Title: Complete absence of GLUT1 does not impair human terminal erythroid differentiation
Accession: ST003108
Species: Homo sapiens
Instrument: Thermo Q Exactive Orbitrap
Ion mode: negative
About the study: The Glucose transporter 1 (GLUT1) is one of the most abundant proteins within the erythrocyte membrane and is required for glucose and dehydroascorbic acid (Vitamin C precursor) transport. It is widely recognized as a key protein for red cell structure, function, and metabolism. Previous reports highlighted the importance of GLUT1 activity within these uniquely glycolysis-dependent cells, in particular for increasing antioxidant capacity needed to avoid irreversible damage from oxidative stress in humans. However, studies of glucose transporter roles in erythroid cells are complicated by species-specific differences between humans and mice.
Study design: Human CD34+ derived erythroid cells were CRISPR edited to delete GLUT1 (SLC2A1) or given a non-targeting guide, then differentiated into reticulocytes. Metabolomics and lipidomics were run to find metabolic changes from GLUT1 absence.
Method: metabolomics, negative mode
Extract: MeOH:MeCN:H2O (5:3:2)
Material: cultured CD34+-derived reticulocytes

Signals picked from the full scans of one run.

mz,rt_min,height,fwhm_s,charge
585.077,0.58,1.0e5,2,-
205.034,0.58,1.0e5,2,-
244.022,0.58,9.7e4,2,-
390.900,0.58,8.6e4,1,-
96.968,0.59,6.6e7,2,1
132.029,0.59,8.7e6,2,1
146.045,0.59,7.9e6,2,1
132.945,0.59,5.5e6,2,-
171.005,0.59,4.7e6,2,1
128.034,0.59,1.4e6,3,1
134.893,0.59,1.1e6,2,-
261.028,0.59,9.5e5,2,1
115.002,0.59,7.8e5,3,1
216.928,0.59,5.7e5,1,-
245.043,0.59,4.9e5,2,-
136.890,0.59,4.1e5,4,-
87.007,0.59,3.3e5,2,-
308.099,0.59,2.8e5,2,-
198.917,0.59,1.9e5,1,-
117.018,0.59,1.7e5,2,-
304.061,0.59,1.4e5,3,-
174.946,0.59,1.4e5,1,-
196.894,0.59,1.3e5,2,-
267.072,0.59,9.5e4,2,-
360.971,0.59,8.8e4,3,-
78.957,0.60,1.4e7,2,-
179.055,0.60,7.6e6,2,1
154.927,0.60,3.1e6,1,-
134.942,0.60,2.1e6,2,-
135.028,0.60,1.9e6,2,-
290.088,0.60,1.2e6,2,1
156.924,0.60,1.1e6,1,-
162.040,0.60,1.0e6,1,-
149.044,0.60,8.4e5,2,-
136.916,0.60,4.4e5,1,-
102.054,0.60,4.1e5,2,-
105.018,0.60,3.4e5,2,-
165.039,0.60,3.2e5,2,-
189.988,0.60,2.8e5,1,-
326.065,0.60,2.4e5,1,-
274.887,0.60,2.3e5,1,-
253.086,0.60,2.1e5,3,-
527.970,0.60,1.8e5,1,-
110.984,0.60,1.5e5,2,-
193.034,0.60,1.5e5,1,-
135.893,0.60,1.3e5,4,-
75.007,0.60,1.2e5,2,-
232.082,0.60,1.2e5,2,-
99.924,0.60,1.2e5,2,-
114.018,0.60,1.1e5,2,-
176.055,0.60,1.1e5,2,-
323.028,0.60,1.0e5,2,-
140.974,0.60,9.0e4,1,-
158.045,0.60,8.4e4,2,-
212.886,0.60,1.1e6,1,-
162.841,0.60,4.1e5,2,-
164.839,0.60,4.0e5,1,-
292.827,0.60,3.4e5,1,-
204.004,0.60,2.9e5,1,-
128.891,0.60,2.8e5,1,-
236.865,0.60,2.8e5,1,-
294.824,0.60,2.7e5,1,-
130.888,0.60,2.6e5,1,-
131.045,0.60,2.6e5,2,-
104.034,0.60,2.5e5,3,-
163.839,0.60,1.5e5,1,-
166.834,0.60,1.5e5,1,-
165.836,0.60,1.3e5,1,-
168.027,0.60,8.6e4,2,-
92.926,0.61,2.7e7,2,-
94.923,0.61,1.9e7,2,-
268.801,0.61,6.2e6,1,-
270.798,0.61,4.1e6,1,-
266.804,0.61,4.0e6,1,-
150.885,0.61,3.5e6,1,-
152.882,0.61,3.3e6,1,-
210.842,0.61,2.2e6,1,-
284.775,0.61,2.1e6,1,-
208.845,0.61,1.7e6,1,-
108.900,0.61,1.4e6,2,-
272.795,0.61,1.3e6,1,-
286.772,0.61,1.3e6,1,-
282.778,0.61,1.2e6,1,-
212.839,0.61,1.0e6,1,-
154.880,0.61,1.0e6,1,-
326.759,0.61,1.0e6,1,-
328.757,0.61,7.9e5,1,-
342.733,0.61,5.2e5,1,-
288.769,0.61,4.5e5,1,-
226.816,0.61,4.0e5,1,-
234.868,0.61,3.7e5,1,-
224.819,0.61,3.4e5,1,-
402.689,0.61,3.2e5,1,-
300.749,0.61,3.1e5,1,-
228.813,0.61,2.4e5,1,-
166.859,0.61,1.9e5,1,-
287.052,0.61,1.3e5,2,-
306.076,0.61,4.0e6,2,1
145.061,0.61,2.1e6,2,1
110.897,0.61,1.1e6,2,-
